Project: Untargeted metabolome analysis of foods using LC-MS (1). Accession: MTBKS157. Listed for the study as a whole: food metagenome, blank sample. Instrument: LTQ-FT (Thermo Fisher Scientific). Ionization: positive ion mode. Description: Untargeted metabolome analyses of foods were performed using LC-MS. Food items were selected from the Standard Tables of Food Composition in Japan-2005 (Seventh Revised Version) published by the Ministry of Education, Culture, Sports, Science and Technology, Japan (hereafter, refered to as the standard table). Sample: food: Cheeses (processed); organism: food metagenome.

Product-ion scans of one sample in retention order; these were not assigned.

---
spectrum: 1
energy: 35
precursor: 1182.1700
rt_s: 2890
m_z: [724.329, 780.397, 801.434, 849.482, 854.572, 964.564, 1059.973, 1082.636, 1148.058, 1151.135, 1152.829]
abundance: [101, 105, 56, 62, 164, 83, 279, 48, 386, 181, 999]

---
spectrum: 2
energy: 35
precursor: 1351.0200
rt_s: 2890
m_z: [898.703, 944.162, 1014.017, 1094.823, 1151.735, 1189.333, 1210.055, 1232.519, 1238.117, 1238.815, 1243.212, 1264.859, 1267.011, 1287.723, 1294.906, 1310.499, 1317.657, 1329.150, 1332.059, 1333.695]
abundance: [40, 53, 135, 59, 99, 61, 52, 55, 143, 83, 89, 42, 42, 95, 49, 215, 439, 68, 999, 226]

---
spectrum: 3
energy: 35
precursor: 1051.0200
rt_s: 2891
m_z: [567.502, 579.433, 742.430, 760.548, 815.765, 850.334, 882.836, 902.671, 925.231, 928.888, 953.773, 957.760, 965.248, 977.656, 978.846, 1003.989, 1004.974, 1013.719, 1032.678, 1033.527, 1034.618, 1035.938]
abundance: [269, 249, 305, 231, 385, 578, 379, 253, 570, 301, 239, 274, 713, 395, 278, 484, 628, 241, 282, 483, 999, 494]

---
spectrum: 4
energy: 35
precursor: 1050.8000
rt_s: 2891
m_z: [386.077, 418.419, 535.417, 624.218, 636.772, 769.918, 839.792, 854.767, 876.545, 888.738, 908.835, 917.454, 929.444, 939.320, 964.784, 968.542, 979.414, 994.156, 1015.818, 1018.051, 1022.512, 1032.809]
abundance: [253, 138, 350, 334, 159, 208, 138, 347, 304, 312, 137, 242, 243, 638, 396, 673, 398, 299, 586, 288, 677, 999]

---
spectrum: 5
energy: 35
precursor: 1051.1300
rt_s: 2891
m_z: [445.295, 516.274, 576.066, 698.214, 728.451, 736.277, 739.126, 756.480, 882.603, 883.604, 920.555, 922.347, 978.946, 1007.364, 1015.935, 1022.623, 1034.443, 1041.053]
abundance: [139, 53, 214, 291, 122, 366, 56, 119, 149, 54, 143, 205, 127, 157, 999, 311, 183, 119]

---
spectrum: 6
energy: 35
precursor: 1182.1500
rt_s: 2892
m_z: [466.951, 560.189, 563.145, 595.532, 759.479, 782.440, 847.644, 898.969, 917.720, 921.815, 963.592, 1013.933, 1035.547, 1052.129, 1134.244, 1143.803, 1151.679, 1154.271, 1154.901]
abundance: [235, 176, 256, 273, 545, 450, 273, 155, 321, 595, 269, 262, 277, 745, 273, 600, 999, 123, 367]

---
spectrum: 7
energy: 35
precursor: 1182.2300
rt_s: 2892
m_z: [625.374, 630.135, 711.564, 869.216, 944.335, 956.798, 1014.011, 1016.435, 1032.874, 1034.560, 1063.875, 1072.229, 1096.489, 1118.142, 1135.141, 1140.097, 1142.239, 1145.479, 1146.968, 1156.873, 1163.371, 1164.949]
abundance: [247, 373, 999, 663, 467, 350, 452, 307, 464, 192, 235, 253, 305, 407, 230, 752, 373, 355, 911, 445, 459, 290]

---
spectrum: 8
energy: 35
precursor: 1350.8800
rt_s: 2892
m_z: [743.227, 1041.763, 1108.816, 1258.947, 1264.829, 1317.880, 1322.940, 1333.305]
abundance: [59, 160, 157, 999, 168, 409, 237, 316]

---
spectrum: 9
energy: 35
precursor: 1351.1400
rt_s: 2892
m_z: [898.701, 1014.096, 1014.927, 1094.764, 1095.695, 1151.757, 1152.792, 1189.507, 1237.696, 1238.384, 1262.068, 1287.559, 1289.342, 1294.896, 1295.676, 1310.728, 1315.139, 1317.610, 1329.378, 1332.079, 1333.283, 1334.030]
abundance: [49, 184, 55, 78, 47, 118, 54, 51, 55, 147, 88, 75, 54, 87, 62, 154, 61, 268, 85, 999, 57, 204]

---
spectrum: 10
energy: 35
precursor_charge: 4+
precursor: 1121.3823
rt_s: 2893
m_z: [1847.385, 1866.313, 1886.708, 1929.026, 1933.882, 1938.896, 1946.307, 1950.324, 1958.249, 1964.834, 1974.323, 1985.233, 1986.504, 1990.776, 1991.850, 1994.066, 1995.013, 1999.448]
abundance: [43, 96, 50, 267, 932, 43, 181, 78, 67, 41, 66, 92, 181, 271, 999, 124, 150, 66]

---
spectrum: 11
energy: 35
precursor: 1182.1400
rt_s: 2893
m_z: [397.026, 628.298, 632.912, 973.847, 983.041, 1013.852, 1015.165, 1032.183, 1034.931, 1061.585, 1081.316, 1095.719, 1124.764, 1133.923, 1137.938, 1140.803, 1141.861, 1143.147, 1151.921, 1152.956, 1163.682, 1165.627]
abundance: [80, 69, 88, 108, 73, 284, 94, 130, 76, 61, 85, 64, 118, 67, 84, 91, 999, 149, 161, 449, 231, 114]

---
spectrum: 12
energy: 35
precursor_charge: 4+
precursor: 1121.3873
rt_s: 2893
m_z: [1822.416, 1858.571, 1928.776, 1930.921, 1933.542, 1936.976, 1940.726, 1941.365, 1950.019, 1969.401, 1973.201, 1983.502, 1985.549, 1987.304, 1990.667, 1991.602, 1994.583]
abundance: [47, 64, 62, 999, 369, 250, 56, 391, 104, 176, 203, 77, 249, 40, 736, 97, 64]

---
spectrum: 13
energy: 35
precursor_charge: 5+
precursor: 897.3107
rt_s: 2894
m_z: [881.659, 1837.052, 1840.429, 1858.090, 1886.796, 1913.580, 1936.659, 1938.188, 1942.077, 1950.457, 1952.463, 1962.264, 1970.863, 1972.069, 1982.795, 1983.613, 1984.959, 1987.772, 1992.936, 1994.272, 1998.464, 1999.713]
abundance: [116, 130, 98, 107, 385, 146, 204, 337, 999, 626, 111, 262, 279, 101, 140, 228, 503, 396, 240, 95, 121, 474]

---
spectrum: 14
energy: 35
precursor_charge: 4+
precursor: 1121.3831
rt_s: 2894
m_z: [898.662, 1008.480, 1064.137, 1073.808, 1092.396, 1105.901, 1151.880, 1195.976, 1248.101, 1267.128, 1348.466, 1418.572, 1460.907, 1512.164, 1610.635, 1887.361, 1902.482, 1971.949, 1972.553, 1983.194, 1992.661, 1998.363]
abundance: [118, 459, 275, 182, 381, 108, 209, 410, 999, 126, 928, 286, 120, 198, 112, 270, 152, 126, 162, 383, 239, 424]

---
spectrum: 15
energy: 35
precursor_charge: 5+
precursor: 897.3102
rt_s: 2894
m_z: [831.180, 868.440, 874.176, 881.666, 1008.594, 1064.305, 1111.667, 1130.894, 1248.251, 1875.284, 1891.756, 1950.965, 1953.207, 1955.269, 1959.666, 1961.142, 1981.194, 1986.465, 1988.620, 1990.328, 1996.163, 1998.556]
abundance: [66, 97, 473, 88, 65, 208, 94, 137, 62, 312, 93, 88, 143, 218, 320, 292, 102, 93, 75, 148, 999, 82]

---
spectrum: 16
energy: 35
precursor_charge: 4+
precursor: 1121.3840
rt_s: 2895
m_z: [1868.683, 1888.247, 1904.585, 1906.326, 1907.861, 1924.672, 1925.542, 1928.542, 1936.413, 1950.100, 1957.816, 1977.412, 1978.192, 1980.847, 1989.041, 1990.740, 1992.077, 1994.471, 1995.960, 1998.389, 1999.185, 1999.853]
abundance: [631, 699, 192, 597, 118, 127, 214, 963, 224, 150, 124, 180, 139, 704, 151, 179, 694, 285, 165, 999, 271, 493]

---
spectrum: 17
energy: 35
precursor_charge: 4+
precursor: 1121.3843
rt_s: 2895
m_z: [1008.465, 1064.055, 1073.859, 1092.319, 1094.787, 1151.805, 1195.937, 1248.030, 1348.468, 1418.500, 1447.754, 1512.442, 1610.431, 1738.557, 1912.270, 1920.132, 1933.484, 1935.970, 1946.197, 1962.506, 1992.304, 1998.621]
abundance: [357, 352, 179, 312, 164, 267, 612, 999, 942, 125, 132, 136, 121, 136, 192, 133, 159, 127, 115, 673, 138, 584]

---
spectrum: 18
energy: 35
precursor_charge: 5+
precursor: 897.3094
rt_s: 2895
m_z: [881.755, 1859.088, 1863.292, 1878.456, 1881.750, 1895.492, 1915.484, 1921.596, 1926.618, 1933.918, 1945.466, 1959.006, 1964.179, 1969.908, 1976.300, 1981.724, 1983.033, 1987.586, 1993.193, 1995.682, 1998.395, 1999.339]
abundance: [103, 165, 209, 104, 183, 107, 246, 999, 152, 550, 182, 270, 129, 453, 315, 153, 178, 255, 532, 118, 402, 319]

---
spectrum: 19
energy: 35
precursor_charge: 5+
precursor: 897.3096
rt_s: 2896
m_z: [868.779, 874.159, 881.700, 1008.587, 1011.750, 1064.164, 1092.586, 1111.809, 1130.866, 1248.505, 1854.433, 1937.123, 1942.300, 1943.845, 1946.263, 1965.170, 1973.760, 1976.633, 1980.323, 1981.559, 1993.015, 1996.442]
abundance: [383, 999, 206, 320, 290, 267, 353, 306, 180, 178, 764, 483, 179, 494, 251, 387, 317, 208, 715, 180, 242, 241]

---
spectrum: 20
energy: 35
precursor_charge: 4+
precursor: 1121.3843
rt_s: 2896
m_z: [1008.281, 1195.657, 1247.985, 1348.172, 1852.280, 1856.863, 1914.605, 1921.597, 1934.075, 1937.412, 1940.788, 1945.636, 1954.149, 1955.090, 1961.620, 1962.359, 1963.892, 1977.589, 1983.142, 1984.165, 1988.599, 1993.227]
abundance: [194, 255, 172, 254, 215, 475, 185, 177, 329, 999, 166, 109, 105, 534, 126, 109, 546, 708, 284, 155, 468, 276]

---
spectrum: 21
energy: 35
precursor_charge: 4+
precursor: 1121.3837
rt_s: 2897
m_z: [1008.493, 1064.145, 1073.862, 1092.421, 1094.831, 1151.830, 1196.021, 1248.099, 1348.413, 1418.643, 1512.274, 1824.036, 1863.246, 1867.879, 1960.234, 1972.605, 1978.847, 1984.358, 1990.927, 1993.603, 1996.616, 1997.996]
abundance: [475, 308, 220, 330, 199, 185, 544, 999, 901, 244, 293, 377, 186, 261, 178, 362, 560, 170, 258, 203, 170, 189]

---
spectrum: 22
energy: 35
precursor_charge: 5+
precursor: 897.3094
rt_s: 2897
m_z: [799.619, 881.836, 1829.934, 1867.728, 1904.737, 1911.478, 1926.381, 1930.450, 1933.096, 1940.510, 1942.609, 1943.582, 1952.173, 1959.182, 1961.176, 1973.240, 1974.877, 1976.401, 1984.879, 1988.677, 1989.492, 1992.393]
abundance: [72, 99, 146, 212, 125, 323, 150, 56, 128, 147, 78, 58, 345, 98, 244, 60, 450, 93, 116, 70, 101, 999]

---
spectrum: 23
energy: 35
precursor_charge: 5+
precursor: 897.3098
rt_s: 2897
m_z: [874.152, 881.921, 1064.104, 1915.771, 1924.105, 1931.884, 1932.542, 1933.637, 1936.593, 1960.680, 1961.673, 1966.831, 1972.719, 1985.360, 1986.537, 1993.186, 1995.864, 1999.311, 1999.972]
abundance: [167, 50, 45, 46, 54, 56, 136, 92, 87, 165, 999, 47, 256, 163, 185, 44, 52, 153, 44]

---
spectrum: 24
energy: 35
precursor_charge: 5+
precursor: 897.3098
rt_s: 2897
m_z: [1834.436, 1860.608, 1864.993, 1929.663, 1946.763, 1948.812, 1964.689, 1965.452, 1967.401, 1970.109, 1972.516, 1975.510, 1977.111, 1978.685, 1979.789, 1981.340, 1982.177, 1983.171, 1986.391, 1989.585, 1992.634, 1998.236]
abundance: [79, 106, 182, 243, 129, 166, 78, 123, 94, 895, 999, 169, 103, 423, 230, 253, 68, 117, 211, 91, 362, 283]

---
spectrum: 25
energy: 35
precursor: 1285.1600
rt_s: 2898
m_z: [948.601, 1023.670, 1066.741, 1070.429, 1104.920, 1106.460, 1143.838, 1151.798, 1162.308, 1189.426, 1202.511, 1218.845, 1222.773, 1225.049, 1227.005, 1245.363, 1252.607, 1256.632, 1257.933, 1258.975, 1264.292, 1266.347]
abundance: [157, 279, 213, 293, 185, 297, 197, 281, 324, 191, 202, 222, 442, 225, 158, 247, 428, 471, 522, 999, 199, 173]

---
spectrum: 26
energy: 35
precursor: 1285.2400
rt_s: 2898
m_z: [958.619, 975.589, 984.141, 1095.137, 1151.974, 1158.146, 1184.775, 1192.338, 1200.494, 1237.569, 1238.469, 1243.225, 1253.370, 1254.635, 1256.087, 1257.225, 1258.429, 1259.207, 1261.549, 1264.646, 1265.466, 1266.552]
abundance: [262, 457, 268, 244, 335, 231, 215, 249, 285, 317, 460, 224, 323, 383, 321, 999, 450, 883, 760, 247, 377, 422]

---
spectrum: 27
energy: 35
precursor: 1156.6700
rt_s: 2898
m_z: [583.652, 682.497, 773.777, 908.758, 993.774, 1007.426, 1009.909, 1010.652, 1038.126, 1041.799, 1074.329, 1081.598, 1086.267, 1087.514, 1109.678, 1110.477, 1120.928, 1124.775, 1128.446, 1131.933, 1138.782, 1140.211]
abundance: [198, 593, 186, 549, 442, 554, 436, 185, 172, 205, 397, 177, 177, 176, 222, 179, 999, 242, 283, 708, 514, 722]

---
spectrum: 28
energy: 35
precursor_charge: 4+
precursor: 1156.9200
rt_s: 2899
m_z: [1200.362, 1202.241, 1207.126, 1236.076, 1259.444, 1265.123, 1839.456, 1865.460, 1939.013, 1939.845, 1947.002, 1952.078, 1956.956, 1963.114, 1967.585, 1977.342, 1978.658, 1979.947, 1988.227, 1992.138, 1994.988, 1996.359]
abundance: [93, 163, 73, 144, 117, 107, 77, 97, 92, 164, 74, 154, 130, 741, 174, 87, 96, 81, 87, 484, 999, 115]

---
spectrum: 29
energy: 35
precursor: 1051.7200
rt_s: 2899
m_z: [544.257, 578.621, 632.944, 745.033, 785.435, 795.772, 818.719, 848.336, 876.833, 881.275, 898.685, 922.993, 939.988, 952.339, 969.668, 987.122, 1014.033, 1033.474, 1035.426, 1036.330, 1037.698, 1038.787]
abundance: [315, 214, 162, 109, 200, 402, 101, 644, 121, 171, 163, 186, 221, 99, 135, 472, 527, 145, 999, 808, 152, 147]

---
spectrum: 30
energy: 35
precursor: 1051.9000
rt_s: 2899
m_z: [360.221, 442.120, 601.266, 625.536, 751.671, 789.719, 799.775, 808.479, 855.537, 882.297, 921.006, 921.649, 924.686, 939.609, 944.705, 978.721, 982.055, 999.757, 1028.858, 1029.497, 1035.933, 1036.818]
abundance: [290, 552, 277, 357, 415, 280, 348, 392, 286, 556, 460, 318, 983, 396, 307, 334, 752, 673, 999, 422, 435, 294]
